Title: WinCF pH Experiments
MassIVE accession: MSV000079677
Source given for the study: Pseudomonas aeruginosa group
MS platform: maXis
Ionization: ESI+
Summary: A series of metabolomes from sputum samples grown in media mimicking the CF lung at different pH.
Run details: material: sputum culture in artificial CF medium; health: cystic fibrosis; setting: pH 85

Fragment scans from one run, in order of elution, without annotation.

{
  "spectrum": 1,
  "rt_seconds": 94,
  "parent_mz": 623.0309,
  "mz": [623.0308, 540.0003, 415.9628, 540.0416, 478.0063, 344.7193, 188.0682, 206.0987, 330.0535, 222.1104, 416.9607, 283.7746, 464.2123, 227.0800, 352.9425, 381.0207, 423.9263, 145.0840, 422.8506, 391.9860, 414.0029, 570.2840, 604.2163, 413.9661, 391.0224, 318.8577, 331.2354, 371.9724],
  "intensity": [10000, 8493, 4205, 3015, 2777, 2540, 2500, 2261, 2223, 2102, 2102, 2064, 2064, 2024, 1984, 1984, 1944, 1905, 1905, 1865, 1865, 1865, 1865, 1825, 1746, 1706, 1706, 1706]
}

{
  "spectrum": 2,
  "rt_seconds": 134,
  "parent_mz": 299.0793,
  "mz": [136.0613, 137.0656, 125.0708, 227.0465, 123.1178, 97.0331, 193.1232, 234.9769, 239.2344, 211.0769, 269.1218, 227.1364, 230.0485, 273.1772, 203.1815, 152.0567, 182.9059, 122.9128, 147.1144, 279.8972, 198.1414, 202.0384, 297.0528, 143.9992, 172.9219, 264.2365, 229.0878, 176.8914],
  "intensity": [10000, 1537, 1400, 1126, 1020, 989, 944, 867, 867, 837, 776, 761, 746, 731, 715, 685, 685, 670, 670, 670, 624, 594, 578, 563, 563, 533, 502, 487]
}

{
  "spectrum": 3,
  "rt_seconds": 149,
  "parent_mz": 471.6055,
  "mz": [152.0555, 136.0614, 348.0660, 97.0304, 250.0966, 215.1362, 229.1499, 152.0126, 390.7361, 129.1057, 137.0597, 423.7100, 155.0494, 408.1999, 268.1022, 345.2256, 154.0585, 125.0709, 155.0222, 273.1576, 357.2055, 153.0570, 229.1248, 312.0473, 153.0421, 407.7181, 310.0450, 314.9340],
  "intensity": [10000, 8628, 3948, 1779, 1761, 1664, 1533, 1289, 1240, 1207, 1174, 1158, 1125, 1125, 1109, 1109, 1060, 1011, 1011, 995, 995, 979, 979, 979, 963, 963, 946, 946]
}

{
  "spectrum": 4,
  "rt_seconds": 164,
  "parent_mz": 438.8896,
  "mz": [282.1154, 350.1838, 195.0818, 127.0884, 285.1558, 231.0942, 386.2198, 129.1012, 317.6677, 314.1440, 228.1740, 395.1679, 354.1709, 128.0763, 331.6554, 120.0823, 393.2111, 187.1131, 252.9196, 173.0944, 201.1090, 290.1206, 240.1237, 268.1313, 299.1529, 419.1678, 104.0517, 110.0966],
  "intensity": [10000, 7217, 4285, 4065, 4028, 3333, 3333, 3113, 3076, 2930, 2856, 2820, 2747, 2710, 2710, 2673, 2673, 2637, 2637, 2563, 2563, 2563, 2527, 2527, 2527, 2527, 2490, 2490]
}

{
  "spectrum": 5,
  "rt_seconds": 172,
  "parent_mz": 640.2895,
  "mz": [229.1526, 412.1509, 230.1566, 244.1262, 136.0754, 95.8950, 322.0321, 181.1012, 125.0797, 297.1043, 305.1307, 199.1080, 422.9779, 226.0802, 247.1106, 378.1051, 209.0919, 171.1127, 406.0580, 463.6992, 472.1699, 77.9190, 213.0893, 279.7676, 301.1159, 173.0893, 580.1484, 247.1481],
  "intensity": [10000, 3694, 2290, 2094, 2069, 1871, 1871, 1774, 1699, 1650, 1626, 1552, 1552, 1503, 1503, 1503, 1478, 1453, 1453, 1453, 1453, 1428, 1428, 1428, 1428, 1404, 1404, 1379]
}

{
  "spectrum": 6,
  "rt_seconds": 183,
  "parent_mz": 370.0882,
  "mz": [120.0798, 131.9927, 166.0865, 206.0626, 279.0673, 121.0820, 120.8937, 173.0395, 287.1769, 131.0515, 136.0743, 184.1068, 165.1087, 281.1089, 253.1241, 149.0198, 187.1182, 325.0655, 334.1979, 167.0918, 133.9895, 313.2427, 132.9905, 195.0782, 129.1019, 209.0946, 237.0853, 251.0695],
  "intensity": [10000, 8096, 4421, 2656, 1987, 1947, 1643, 1643, 1582, 1521, 1521, 1481, 1460, 1460, 1420, 1400, 1400, 1379, 1379, 1359, 1318, 1318, 1298, 1298, 1278, 1278, 1278, 1278]
}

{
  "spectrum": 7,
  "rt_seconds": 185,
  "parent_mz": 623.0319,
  "mz": [623.0313, 542.2698, 129.1019, 173.1311, 109.0247, 229.1149, 184.0718, 376.0978, 620.5165, 481.7811, 186.1705, 136.0707, 371.2256, 249.9339, 301.1575, 397.2658, 443.2216, 568.7761, 121.0839, 486.6845, 526.7051, 312.8841, 421.8583, 425.2046, 620.7507, 173.0553, 360.1228, 363.0560],
  "intensity": [10000, 3109, 2371, 2340, 2278, 2247, 2123, 1970, 1877, 1816, 1785, 1755, 1724, 1693, 1693, 1662, 1662, 1662, 1631, 1570, 1570, 1539, 1539, 1539, 1508, 1478, 1478, 1478]
}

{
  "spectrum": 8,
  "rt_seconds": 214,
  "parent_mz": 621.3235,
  "mz": [621.3240, 355.0604, 433.2050, 405.2133, 294.7514, 132.1031, 182.0814, 419.1881, 147.0757, 261.1306, 474.2406, 200.1469, 137.9109, 189.1247, 216.9360, 191.1173, 263.1453, 261.0182, 361.1191, 359.1576, 546.3040, 158.0861, 226.0770, 287.1802, 447.1092, 508.2341, 562.1865, 326.6606],
  "intensity": [10000, 8223, 7368, 6709, 5459, 4343, 4343, 4211, 4014, 3948, 3948, 3816, 3750, 3750, 3750, 3618, 3618, 3486, 3420, 3354, 3354, 3289, 3289, 3289, 3289, 3289, 3289, 3223]
}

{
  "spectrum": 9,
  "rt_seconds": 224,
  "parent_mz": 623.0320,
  "mz": [623.0349, 185.1602, 223.1012, 102.0541, 128.0201, 225.1157, 225.2082, 158.0687, 400.1792, 367.0704, 120.0790, 182.0896, 490.2254, 337.2136, 141.0708, 136.0777, 607.9606, 191.9564, 465.7773, 408.7018, 413.0493, 458.1299, 246.1210, 351.9613, 386.9104, 110.0378, 263.1325, 483.1040],
  "intensity": [10000, 9050, 6112, 6033, 5636, 5636, 5558, 5397, 5318, 5157, 5079, 5000, 4843, 4603, 4525, 4446, 4446, 4364, 4364, 4285, 4285, 4285, 4207, 4207, 4207, 4128, 4128, 4128]
}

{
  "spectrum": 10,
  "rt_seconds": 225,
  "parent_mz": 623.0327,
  "mz": [623.0315, 230.1573, 318.6560, 122.0769, 120.0760, 445.4847, 576.4537, 225.0951, 507.1779, 386.1252, 229.1692, 295.1274, 576.3010, 435.2153, 620.9345, 240.1363, 173.1286, 284.1570, 338.1125, 394.2095, 506.9630, 302.1624, 110.0754, 344.1998, 417.8224, 503.2773, 563.1351, 563.0549],
  "intensity": [10000, 5898, 4277, 4048, 3873, 3643, 3643, 3583, 3583, 3468, 3411, 3411, 3296, 3239, 3239, 3178, 3121, 3064, 3064, 3064, 3064, 3006, 2949, 2949, 2949, 2949, 2949, 2890]
}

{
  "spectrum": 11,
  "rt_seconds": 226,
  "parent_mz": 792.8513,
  "mz": [229.1545, 230.1562, 281.0759, 345.1445, 559.2527, 618.4010, 583.0057, 790.7489, 679.3274, 774.2679, 605.3026, 789.7599, 455.1922, 231.1560, 523.9628, 541.2015, 681.1368, 216.0939, 265.1260, 563.0925, 575.0132, 771.8307, 602.2548, 682.2526, 719.0649, 789.4583, 622.8132, 633.0792],
  "intensity": [10000, 3953, 1670, 1586, 1375, 1353, 1248, 1205, 1184, 1184, 1163, 1141, 1121, 1078, 994, 994, 994, 972, 972, 972, 952, 952, 930, 930, 930, 930, 909, 909]
}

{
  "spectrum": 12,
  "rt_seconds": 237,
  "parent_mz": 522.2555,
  "mz": [302.1499, 326.1698, 303.1515, 227.1002, 302.2024, 399.1885, 284.1376, 417.1990, 120.0843, 413.2013, 295.0453, 401.2310, 501.2144, 304.1099, 396.0426, 307.0887, 395.1876, 167.1216, 286.0978, 431.2072, 278.1077, 110.0732, 185.0846, 373.1739, 496.3445, 327.1706, 294.1923, 462.9372],
  "intensity": [10000, 3628, 3018, 2500, 1494, 1478, 1356, 1342, 1326, 1295, 1082, 1082, 1082, 1052, 991, 975, 975, 960, 960, 960, 930, 915, 915, 915, 915, 900, 884, 884]
}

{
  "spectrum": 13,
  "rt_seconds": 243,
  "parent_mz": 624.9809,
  "mz": [622.0271, 623.0308, 607.9520, 622.9852, 624.9834, 609.9538, 605.9520, 610.9622, 608.9595, 152.1474, 541.7379, 458.9514, 86.0994, 386.2225, 415.1730, 423.2557, 607.2011, 608.0095, 608.2939, 259.1302, 276.1586, 409.4014, 135.0824, 120.0777, 189.1194, 215.1568, 263.1390, 472.9302],
  "intensity": [10000, 6162, 3413, 3340, 3267, 2749, 2324, 1882, 1403, 1346, 1346, 1273, 1255, 1218, 1199, 1199, 1199, 1199, 1162, 1144, 1125, 1070, 1033, 1015, 1015, 1015, 1015, 978]
}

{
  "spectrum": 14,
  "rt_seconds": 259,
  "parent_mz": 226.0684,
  "mz": [179.0605, 180.0639, 183.0618, 197.0695, 204.1176, 153.0411, 207.0576, 115.0562, 152.0444, 113.9608, 138.1024, 131.0834, 128.0561, 171.0571, 174.1657, 105.0782, 125.0419, 205.0643, 156.0708, 181.0771, 136.9253, 131.0606, 154.0559, 170.0612, 123.9728, 211.0711, 153.9745],
  "intensity": [10000, 3867, 1827, 1335, 1300, 1283, 1248, 1125, 1107, 1037, 1019, 1002, 949, 949, 914, 897, 897, 861, 844, 844, 826, 809, 756, 756, 545, 527, 404]
}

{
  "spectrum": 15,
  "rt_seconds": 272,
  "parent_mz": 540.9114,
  "mz": [354.9439, 352.9480, 379.0328, 210.0669, 540.9106, 381.0252, 129.0861, 193.1535, 353.2192, 124.0769, 451.8124, 354.1762, 124.0924, 160.0290, 181.0691, 200.9554, 387.0120, 109.0080, 248.0801, 260.8289, 153.0030, 202.9465, 122.0570, 289.1239, 318.8012, 380.0231, 388.9658, 395.2675],
  "intensity": [10000, 6528, 4092, 3328, 2686, 2644, 1942, 1591, 1528, 1488, 1384, 1364, 1343, 1301, 1281, 1281, 1260, 1198, 1157, 1157, 1116, 1116, 1095, 1095, 1095, 1095, 1095, 1095]
}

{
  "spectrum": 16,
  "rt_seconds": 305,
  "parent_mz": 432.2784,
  "mz": [432.2794, 234.9647, 302.9747, 175.0709, 255.2063, 203.1305, 302.9020, 266.2760, 390.2213, 383.6836, 193.0596, 229.0487, 312.9896, 356.1767, 137.0370, 239.0285, 305.1514, 135.0778, 304.9744, 319.2415, 218.0706, 355.2657, 135.0039, 286.9716, 229.1931, 371.2180, 240.2316, 176.0623],
  "intensity": [10000, 2832, 2832, 2748, 2748, 2707, 2665, 2623, 2582, 2540, 2500, 2500, 2417, 2292, 2250, 2250, 2250, 2208, 2208, 2208, 2167, 2167, 2125, 2125, 1917, 1917, 1875, 1833]
}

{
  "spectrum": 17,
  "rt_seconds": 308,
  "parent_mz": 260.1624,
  "mz": [159.0671, 260.1639, 186.0891, 172.0771, 158.0585, 200.1075, 172.0968, 187.0935, 176.0694, 173.0803, 85.8873, 159.9610, 162.0590, 228.1378, 136.9299, 124.1211, 180.0243, 184.0689, 163.0586, 214.1257, 135.0731, 175.0587, 116.0519, 218.0088, 232.1636, 179.0631, 188.0955, 143.9967],
  "intensity": [10000, 4414, 3088, 2241, 1567, 1510, 1312, 1231, 1138, 1080, 1034, 952, 883, 801, 790, 709, 709, 674, 651, 651, 639, 639, 627, 627, 627, 616, 616, 604]
}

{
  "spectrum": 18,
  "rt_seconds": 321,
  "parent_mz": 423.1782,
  "mz": [142.9374, 297.0046, 101.0565, 341.2222, 144.9366, 64.9832, 258.0400, 293.3096, 123.1133, 100.0778, 321.1620, 345.1956, 78.9522, 341.1928, 367.1234, 160.9455, 243.1454, 146.9769, 254.9330, 223.1218, 295.2225, 310.0458, 177.1557],
  "intensity": [10000, 1148, 1037, 989, 973, 957, 957, 957, 941, 925, 893, 893, 829, 829, 798, 686, 686, 654, 638, 622, 622, 542, 446]
}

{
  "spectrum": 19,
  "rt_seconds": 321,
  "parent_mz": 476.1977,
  "mz": [337.2018, 319.1967, 355.2110, 338.2050, 339.2093, 353.1857, 356.2157, 187.1126, 98.0066, 195.9509, 98.9851, 297.1382, 320.1915, 337.2524, 315.0958, 336.1920, 251.1828, 197.1492, 257.1149, 135.0269, 138.9141, 215.9621, 136.9159, 154.9279, 210.0815, 309.1574, 321.1967, 369.1066],
  "intensity": [10000, 4155, 3662, 3643, 2012, 2012, 1727, 1556, 1348, 1271, 1234, 1215, 1196, 1138, 1119, 1119, 1100, 1082, 1044, 1025, 1025, 1025, 1006, 1006, 1006, 968, 968, 968]
}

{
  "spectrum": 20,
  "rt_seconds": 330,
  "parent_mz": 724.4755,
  "mz": [437.1914, 438.1940, 310.2662, 313.1516, 219.1023, 174.0321, 412.2743, 437.8981, 456.9736, 437.0084, 461.1175, 436.8755, 490.9565, 136.0754, 376.2021, 438.0021, 250.7927, 387.1921, 173.1286, 237.1454, 461.2370, 339.2464, 434.1418, 436.7965, 437.3492, 550.0231, 566.9149, 305.2002],
  "intensity": [10000, 3130, 1254, 893, 802, 791, 746, 746, 734, 723, 723, 644, 644, 633, 633, 633, 621, 621, 610, 610, 599, 587, 576, 576, 565, 554, 554, 542]
}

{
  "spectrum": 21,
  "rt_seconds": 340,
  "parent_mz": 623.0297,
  "mz": [623.0322, 438.2057, 325.1966, 381.3044, 217.1060, 151.0974, 477.9858, 163.0658, 345.2328, 437.1920, 394.9001, 457.9852, 325.2504, 353.0773, 340.1145, 446.0257, 540.0066, 165.0849, 271.2226, 331.0223, 416.3119, 455.9881, 394.9673, 158.0087, 388.1391, 383.2360, 480.9132, 371.2448],
  "intensity": [10000, 4112, 4056, 3945, 3777, 3666, 3555, 3333, 3222, 3222, 3000, 3000, 2944, 2944, 2890, 2890, 2890, 2833, 2833, 2833, 2722, 2722, 2668, 2611, 2611, 2557, 2557, 2500]
}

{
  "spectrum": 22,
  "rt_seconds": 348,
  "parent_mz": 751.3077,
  "mz": [437.1925, 337.1028, 438.1956, 338.1080, 439.1949, 184.0729],
  "intensity": [10000, 2993, 2673, 991, 677, 499]
}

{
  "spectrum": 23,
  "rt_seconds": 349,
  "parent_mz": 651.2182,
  "mz": [337.1047, 338.1084, 438.2005, 537.3745, 596.4636, 437.1953, 301.1542, 569.0134, 229.1661, 512.3028, 195.9456, 270.1174, 292.9969, 339.1146, 427.1622, 449.1589, 551.1378, 279.2991, 337.1542, 372.0842, 411.1530, 442.2055, 471.1684, 264.2657, 282.9318, 381.0329, 574.4127, 300.1133],
  "intensity": [10000, 3552, 1262, 888, 748, 692, 617, 580, 542, 542, 505, 505, 505, 486, 486, 458, 458, 449, 439, 439, 430, 430, 430, 421, 421, 421, 421, 411]
}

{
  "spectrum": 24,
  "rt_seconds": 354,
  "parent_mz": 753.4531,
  "mz": [437.1921, 438.1971, 337.2363, 339.2517, 437.2827, 618.6381, 416.4055, 247.0950, 118.0866, 472.7057, 185.0738, 373.2277, 467.8219, 245.1087, 371.2105, 202.1940, 201.2003, 214.0504, 340.2597, 357.2393, 338.2294, 504.7409, 146.9723, 435.1696, 440.2014, 687.1000, 719.3633, 491.1151],
  "intensity": [10000, 3259, 2625, 2017, 1063, 1063, 981, 953, 939, 939, 912, 912, 884, 870, 870, 856, 801, 787, 760, 760, 732, 718, 704, 690, 690, 690, 690, 677]
}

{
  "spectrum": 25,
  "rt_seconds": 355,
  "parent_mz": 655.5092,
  "mz": [339.2511, 340.2582, 241.0890, 183.1104, 437.1955, 392.1480, 166.0902, 217.0797, 335.2092, 337.2284, 362.2423, 361.2194, 560.1482, 227.1035, 522.1235, 337.0938, 340.3138, 358.2357, 335.1765, 338.3427, 342.3288, 442.1972, 329.2925, 638.4620, 281.1025, 326.1510, 453.2166, 514.0815],
  "intensity": [10000, 3088, 1992, 1830, 1525, 1423, 1301, 1281, 1281, 1219, 1179, 1158, 1118, 1097, 1097, 1077, 1077, 1036, 1016, 996, 996, 955, 935, 935, 915, 915, 915, 894]
}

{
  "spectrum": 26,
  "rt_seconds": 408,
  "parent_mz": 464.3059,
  "mz": [464.3069, 177.1124, 337.1620, 215.9183, 264.2265, 405.2649, 433.2677, 308.9967, 170.0921, 182.0948, 193.1617, 462.7787, 461.0486, 125.0685, 299.0749, 377.1907, 391.6870, 273.2065, 405.2088, 153.0607, 211.1576, 410.2018, 174.1210, 140.0621, 180.0619, 184.0716, 135.0038, 386.2964],
  "intensity": [10000, 1359, 1304, 1101, 1101, 1087, 1006, 965, 951, 951, 951, 951, 938, 924, 843, 829, 829, 816, 816, 802, 802, 802, 775, 761, 761, 761, 734, 734]
}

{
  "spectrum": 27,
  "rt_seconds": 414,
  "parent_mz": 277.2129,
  "mz": [149.0225, 163.0481, 150.0315, 147.0325, 149.9463, 55.0845, 205.0996, 180.1128, 140.9836, 166.0979, 191.0845, 178.0778, 121.0281, 173.0527, 201.0480, 101.9859, 167.0316, 105.0680, 249.1521, 203.0258, 121.0905, 192.0887, 111.0430],
  "intensity": [10000, 1392, 1373, 1282, 1263, 1208, 1099, 1080, 1062, 1044, 1025, 1007, 970, 952, 952, 934, 897, 824, 769, 732, 677, 641, 531]
}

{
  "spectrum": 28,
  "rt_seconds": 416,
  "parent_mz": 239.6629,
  "mz": [218.1321, 237.1848, 129.0570, 203.1133, 204.1157, 221.1132, 157.0998, 105.0374, 137.0718, 135.1170, 143.0799, 165.1059, 142.9372, 113.9607, 168.0810, 225.0887, 99.0424, 135.0592, 179.1801, 167.1471, 178.0962, 176.0225, 105.0088, 161.0918, 195.1142, 226.1038, 220.0563, 214.1024],
  "intensity": [10000, 7729, 7393, 6304, 6133, 5713, 5630, 5376, 5293, 5127, 5044, 5044, 4622, 4285, 4202, 4202, 4119, 4119, 4033, 3950, 3950, 3865, 3782, 3782, 3782, 3696, 3613, 3530]
}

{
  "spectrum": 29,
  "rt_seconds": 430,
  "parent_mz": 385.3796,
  "mz": [324.3232, 57.0594, 326.3292, 325.3362, 135.1180, 324.3604, 63.0716, 95.0889, 123.0803, 151.1144, 266.2825, 325.3787, 178.0963, 137.1277, 284.1064, 324.0219, 263.9780, 306.0827, 323.2924, 175.1482, 311.3249, 198.9709, 327.2070, 377.2821, 213.2396, 192.0528, 203.1758, 373.2159],
  "intensity": [10000, 2037, 2037, 2014, 1852, 1759, 1666, 1643, 1482, 1482, 1482, 1366, 1296, 1204, 1204, 1180, 1157, 1111, 1111, 1088, 1088, 1019, 1019, 1019, 972, 949, 949, 949]
}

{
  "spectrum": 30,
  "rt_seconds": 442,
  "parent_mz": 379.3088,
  "mz": [379.3097, 182.0816, 172.9586, 95.0831, 241.2000, 177.0448, 182.1004, 184.0689, 105.0701, 128.9845, 217.2027, 149.0835, 184.9737, 225.1605, 358.2468, 149.0204, 183.0942, 229.1721, 361.4141, 377.2668, 320.2972, 131.0334, 268.2486],
  "intensity": [10000, 1643, 1014, 999, 968, 937, 829, 814, 692, 692, 676, 645, 630, 568, 568, 553, 553, 538, 538, 538, 522, 507, 476]
}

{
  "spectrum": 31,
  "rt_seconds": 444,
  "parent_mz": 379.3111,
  "mz": [379.3093, 182.0840, 255.1805, 153.0680, 126.0886, 242.0586, 184.0658, 135.1123, 165.0183, 251.0431, 264.2640, 246.9852, 269.1051, 214.0791, 304.2316, 177.1107, 270.3064, 197.1296, 210.9669, 179.0338, 215.1041, 224.9783, 285.0249, 307.2136, 279.1159, 195.0864, 338.0094, 331.3041],
  "intensity": [10000, 1454, 1134, 1071, 1006, 942, 878, 862, 831, 831, 831, 815, 815, 751, 687, 639, 639, 623, 623, 607, 559, 559, 559, 559, 543, 479, 479, 383]
}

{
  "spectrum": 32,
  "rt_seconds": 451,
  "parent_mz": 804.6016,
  "mz": [184.0729, 185.0741, 283.2894, 177.1174, 186.0728, 603.5785, 184.1172, 427.2399, 389.2990, 387.2466, 563.5353, 759.5585, 430.5043, 277.0544, 484.2755, 756.5648, 267.1524, 168.0968, 264.2692, 391.2821, 523.8303, 135.1147, 548.8578, 154.0830, 133.0845, 164.0037, 279.1959, 582.9907],
  "intensity": [10000, 1525, 1293, 1024, 1000, 903, 817, 793, 768, 732, 732, 732, 707, 683, 683, 683, 671, 622, 622, 622, 622, 610, 610, 585, 573, 573, 561, 561]
}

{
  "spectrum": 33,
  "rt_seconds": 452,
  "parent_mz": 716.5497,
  "mz": [133.0854, 184.0738, 577.5182, 177.1126, 575.5051, 197.2213, 327.1982, 579.5280, 127.1469, 131.0699, 578.5212, 221.1386, 282.2838, 168.0842, 285.2788, 576.5236, 111.1141, 329.3061, 339.3089, 175.0966, 149.1322, 286.2829, 221.1817, 716.5402, 95.0754, 205.1927, 113.1298, 117.0932],
  "intensity": [10000, 9116, 6655, 5151, 2766, 2686, 2666, 2625, 2264, 2145, 2004, 1864, 1743, 1703, 1703, 1703, 1603, 1523, 1483, 1403, 1362, 1343, 1302, 1302, 1283, 1283, 1262, 1262]
}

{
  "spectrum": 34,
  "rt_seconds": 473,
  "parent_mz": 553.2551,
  "mz": [553.2547, 119.0895, 419.1789, 120.0919, 135.0824, 205.1981, 258.2765, 265.1743, 118.0713, 233.2250, 275.1288, 329.2467, 140.1468, 339.2278, 264.2622, 321.3367, 134.0655, 335.3181, 389.7580, 271.3142, 275.1816, 278.9103, 424.7783, 173.1494, 287.3151, 368.1183, 373.2850, 136.0799],
  "intensity": [10000, 1608, 1403, 1243, 1060, 855, 833, 741, 730, 730, 707, 684, 673, 650, 638, 638, 627, 627, 627, 604, 593, 593, 593, 582, 582, 582, 570, 559]
}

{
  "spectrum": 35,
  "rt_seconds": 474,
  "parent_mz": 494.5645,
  "mz": [494.5641, 209.0774, 188.0738, 195.0893, 221.1074, 401.0782, 155.0176, 442.8449, 383.2470, 283.1590, 167.0983, 449.3229, 478.0273, 352.2969, 270.3060, 322.3459, 184.0717, 265.2876, 118.0865, 228.1740, 341.3692, 439.4548, 213.1148, 297.0699, 141.0259, 364.9786, 323.3531, 254.9236],
  "intensity": [10000, 1331, 1312, 1294, 1276, 1257, 1165, 1109, 1072, 1035, 1017, 998, 998, 980, 961, 961, 943, 943, 887, 887, 887, 887, 869, 869, 832, 832, 814, 776]
}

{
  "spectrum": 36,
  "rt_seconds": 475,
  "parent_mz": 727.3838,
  "mz": [184.0732, 339.2842, 337.2729, 392.3250, 542.4886, 666.4818, 177.1127, 390.2724, 668.4854, 585.5466, 725.5500, 125.0008, 265.1578, 308.2986, 543.4786, 253.2476, 280.2565, 362.2724, 233.0824, 113.1306, 125.0775, 238.1320, 360.1493, 405.3550, 428.9140, 684.4969, 141.1606, 262.2498],
  "intensity": [10000, 3662, 3096, 2358, 2168, 2084, 2000, 2000, 1537, 1516, 1494, 1389, 1327, 1327, 1305, 1284, 1284, 1284, 1263, 1242, 1221, 1221, 1221, 1221, 1221, 1221, 1200, 1200]
}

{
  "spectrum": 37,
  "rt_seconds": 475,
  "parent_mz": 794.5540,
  "mz": [184.0740, 495.4031, 124.0880, 185.0779, 496.4129, 617.5181, 653.5483, 618.5016, 655.5680, 315.0926, 636.5264, 635.5251, 97.1134, 110.0774, 658.4553, 123.0936, 133.0823, 265.2650, 277.2133, 652.5397, 278.2171, 361.2705, 424.9587, 482.3160, 194.1992, 440.7978, 655.2763, 791.4920],
  "intensity": [10000, 4585, 1661, 1594, 1478, 1428, 1378, 1312, 1279, 1262, 1196, 1163, 1146, 1146, 1146, 1113, 1096, 1080, 1030, 1030, 1013, 1013, 1013, 1013, 997, 980, 980, 980]
}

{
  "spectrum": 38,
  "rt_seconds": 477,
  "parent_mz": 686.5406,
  "mz": [184.0725, 133.0858, 177.1101, 211.2418, 131.0745, 221.1393, 548.4987, 256.2867, 200.0877, 299.2977, 255.2711, 311.2473, 169.1966, 351.0962, 409.1753, 282.3063, 408.2714, 270.3194, 352.0317, 117.0895, 137.0554, 283.1888, 343.3107, 377.2661, 146.9720, 153.1670, 336.2538, 358.9877],
  "intensity": [10000, 6431, 3433, 3215, 2249, 2190, 1755, 1499, 1440, 1440, 1361, 1342, 1322, 1262, 1262, 1164, 1164, 1144, 1144, 1124, 1124, 1124, 1124, 1124, 1085, 1085, 1085, 1065]
}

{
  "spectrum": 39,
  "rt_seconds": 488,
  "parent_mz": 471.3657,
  "mz": [471.3644, 350.2405, 288.1209, 421.1807, 134.9983, 389.3421, 118.1037, 469.1466, 304.9708, 184.0637, 181.0851, 434.2698, 168.1200, 369.3550, 106.0544, 453.3558, 293.2008, 200.1751, 352.2522, 105.0659, 469.4609, 163.1521, 315.2054, 303.2134, 454.5332, 162.0470, 255.1332, 225.9515],
  "intensity": [10000, 1133, 1087, 1010, 994, 994, 947, 916, 901, 885, 839, 839, 823, 823, 807, 792, 776, 761, 761, 745, 714, 683, 683, 668, 668, 652, 652, 637]
}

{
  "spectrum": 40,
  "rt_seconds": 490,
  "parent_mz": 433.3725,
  "mz": [433.3693, 315.2686, 165.1204, 178.1253, 405.3408, 121.0991, 229.1988, 321.3293, 124.1100, 111.1141, 135.1216, 240.2344, 254.2479, 416.3479, 282.1261, 280.3000, 218.1878, 415.3184, 388.3501, 107.0844, 293.9532, 380.1404, 123.1133, 431.2714, 375.2536, 346.2229, 159.1098, 414.7514],
  "intensity": [10000, 1572, 1462, 1376, 1354, 1310, 1288, 1179, 1135, 1113, 1113, 1092, 1026, 1026, 1005, 983, 961, 961, 939, 917, 895, 873, 851, 851, 829, 786, 742, 742]
}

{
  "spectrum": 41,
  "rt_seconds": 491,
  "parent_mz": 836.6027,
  "mz": [184.0721, 185.0778, 575.4995, 836.6094, 800.5764, 204.0830, 718.4979, 186.0766, 126.0663, 433.3875, 834.6024, 782.5731, 365.3008, 161.9836, 580.2338, 791.5637, 184.1093, 652.5636, 290.2265, 576.5164, 423.2512, 834.6547, 317.2553, 173.0760, 427.3012, 665.5122, 205.0841, 220.0651],
  "intensity": [10000, 2252, 1642, 1116, 1021, 979, 937, 895, 737, 726, 716, 684, 663, 632, 632, 611, 600, 600, 590, 590, 579, 579, 569, 547, 547, 547, 537, 537]
}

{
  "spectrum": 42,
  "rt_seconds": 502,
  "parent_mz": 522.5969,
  "mz": [522.5947, 520.5691, 211.0885, 301.1472, 163.0684, 252.2616, 184.0726, 227.0855, 402.3693, 428.3131, 161.1273, 112.1075, 384.2484, 507.2849, 119.0865, 122.0966, 138.0534, 383.3450, 108.0865, 243.1612, 317.2061, 400.7600, 254.2450, 401.2377, 276.1850, 405.2172, 110.0670, 287.3152],
  "intensity": [10000, 1692, 1538, 1472, 1340, 1274, 1252, 1252, 1252, 1252, 1230, 1165, 1165, 1165, 1121, 1099, 1077, 1077, 1055, 1055, 1055, 1055, 1033, 1033, 1011, 1011, 989, 989]
}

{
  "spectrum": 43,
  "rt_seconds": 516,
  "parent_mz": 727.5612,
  "mz": [184.0725, 337.2677, 339.2849, 390.2756, 585.5159, 588.5499, 589.5117, 125.0022, 671.3877, 307.2859, 588.4197, 111.0341, 161.0963, 292.2950, 151.1505, 286.0183, 313.2803, 204.0827, 308.2903, 142.1655, 265.2445, 98.9848, 135.0033, 169.1984, 350.2886, 542.4795, 683.4647, 138.0505],
  "intensity": [10000, 3013, 1046, 994, 828, 787, 787, 724, 714, 693, 693, 673, 652, 652, 632, 621, 621, 600, 600, 590, 590, 580, 580, 580, 580, 580, 580, 569]
}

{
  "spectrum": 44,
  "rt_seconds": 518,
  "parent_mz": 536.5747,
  "mz": [536.5732, 256.0833, 177.1108, 389.0362, 280.0900, 207.1360, 121.1036, 175.1113, 152.0934, 254.2861, 418.7853, 535.0403, 263.1905, 125.0685, 287.3184, 337.1879, 521.2856, 116.0840, 284.2957, 325.2216, 420.3855, 531.9595, 182.1136, 315.1877, 357.2352, 264.2622, 278.1837, 338.3679],
  "intensity": [10000, 1758, 1710, 1592, 1401, 1354, 1306, 1306, 1283, 1259, 1235, 1235, 1188, 1164, 1164, 1164, 1164, 1116, 1116, 1116, 1116, 1069, 1021, 1021, 998, 974, 950, 950]
}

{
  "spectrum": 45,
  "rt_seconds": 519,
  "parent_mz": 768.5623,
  "mz": [184.0732, 623.5084, 164.0071, 274.0866, 480.5208, 663.5040, 385.2307, 157.0108, 281.3022, 445.1988, 353.2639, 149.1368, 184.0367, 403.0910, 168.0658, 756.5592, 441.3361, 121.0992, 185.0788, 426.4021, 185.9020, 204.0891, 239.2390, 520.5139, 614.6146, 132.8805, 710.4496, 627.5405],
  "intensity": [10000, 1797, 1462, 1462, 1193, 1160, 1065, 1033, 1033, 1033, 1017, 1002, 1002, 1002, 986, 938, 922, 906, 906, 906, 891, 891, 891, 891, 891, 875, 859, 843]
}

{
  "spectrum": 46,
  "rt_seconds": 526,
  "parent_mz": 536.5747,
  "mz": [536.5718, 78.0715, 121.0662, 286.3152, 199.0934, 269.0919, 208.1324, 419.3096, 136.0751, 209.1833, 137.1275, 385.2730, 149.0249, 488.3776, 497.3491, 206.1584, 282.3526, 418.3577, 256.2675, 268.2968, 247.1412, 102.0639, 443.3379, 135.0082, 262.1076, 397.3561, 416.4692, 282.3028],
  "intensity": [10000, 1450, 1224, 1205, 1187, 1168, 1149, 1130, 1093, 1055, 1017, 979, 961, 961, 961, 923, 923, 923, 904, 904, 885, 866, 866, 829, 772, 753, 753, 734]
}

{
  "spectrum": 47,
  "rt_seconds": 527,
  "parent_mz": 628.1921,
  "mz": [355.0682, 223.0630, 299.0587, 285.0092, 356.0656, 371.0973, 286.3079, 358.0664, 357.0657, 373.0750, 429.0836, 297.0807, 287.0060, 224.0630, 342.0152, 280.3523, 225.0615, 266.9992, 299.1971, 389.3138, 341.0107, 140.1452, 281.0505, 372.0972, 301.0591, 80.0740, 113.0726, 269.9728],
  "intensity": [10000, 4731, 3552, 2681, 2527, 2358, 2297, 2174, 1960, 1899, 1700, 1638, 1532, 1378, 1271, 1256, 1225, 1149, 1133, 1072, 1057, 1026, 1011, 1011, 965, 903, 903, 903]
}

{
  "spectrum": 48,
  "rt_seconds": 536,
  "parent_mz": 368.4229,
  "mz": [368.4260, 265.2743, 311.2365, 352.3513, 184.0715, 304.9426, 216.1811, 121.1012, 124.9972, 234.1606, 324.3221, 134.1044, 206.0415, 243.1546, 353.1962, 275.2669, 313.1614, 100.1095, 109.1021, 298.2732, 288.1408, 185.0761, 326.2903, 139.1132],
  "intensity": [10000, 1414, 1326, 1326, 1237, 1096, 1060, 1042, 1007, 1007, 972, 865, 848, 848, 813, 795, 778, 760, 760, 760, 707, 689, 636, 565]
}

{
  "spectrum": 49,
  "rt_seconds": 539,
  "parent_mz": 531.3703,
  "mz": [361.1901, 417.2513, 305.1229, 419.2865, 495.2988, 362.1997, 152.1132, 269.2069, 121.0635, 149.0666, 285.3243, 361.2530, 143.9827, 337.3747, 339.2795, 233.1494, 228.1353, 225.2204, 529.3596, 422.3080, 145.0844, 433.3844, 473.3545, 363.1949, 219.1848, 124.0925, 325.2544, 333.3123],
  "intensity": [10000, 2781, 1996, 1996, 1929, 1838, 1771, 1592, 1367, 1345, 1211, 1211, 1188, 1188, 1188, 1166, 1144, 1099, 1099, 1076, 1054, 1054, 1054, 1031, 1009, 986, 986, 986]
}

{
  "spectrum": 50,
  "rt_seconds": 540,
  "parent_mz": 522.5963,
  "mz": [522.5967, 418.2533, 520.5786, 390.4182, 295.7185, 315.2659, 312.3011, 362.1888, 480.5073, 98.9853, 254.2454, 250.0725, 121.0666, 91.0546, 267.1561, 268.2912, 140.0859, 290.1730, 520.3907, 184.0706, 270.3083, 313.2045, 124.0881, 414.2627, 469.9657, 482.2792, 167.1320, 243.0964],
  "intensity": [10000, 1121, 1036, 783, 771, 771, 759, 747, 747, 723, 723, 699, 687, 674, 674, 674, 663, 663, 663, 651, 638, 614, 602, 578, 578, 566, 554, 554]
}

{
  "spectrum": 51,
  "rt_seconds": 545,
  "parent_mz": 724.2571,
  "mz": [184.0732, 683.2307, 684.2380, 185.0765, 685.2354, 337.2738, 390.2818, 104.1227, 451.3697, 164.0155, 575.3180, 140.9741, 282.2868, 185.1224, 243.1271, 721.5988, 225.2739, 581.5281, 585.5078, 666.4808, 336.2544, 583.5383, 124.9997, 681.4955, 293.2010, 135.1148, 204.0807, 120.9703],
  "intensity": [10000, 5972, 2360, 1986, 1600, 1449, 1145, 1016, 981, 934, 841, 829, 806, 795, 795, 795, 771, 771, 771, 771, 759, 759, 713, 701, 689, 677, 677, 654]
}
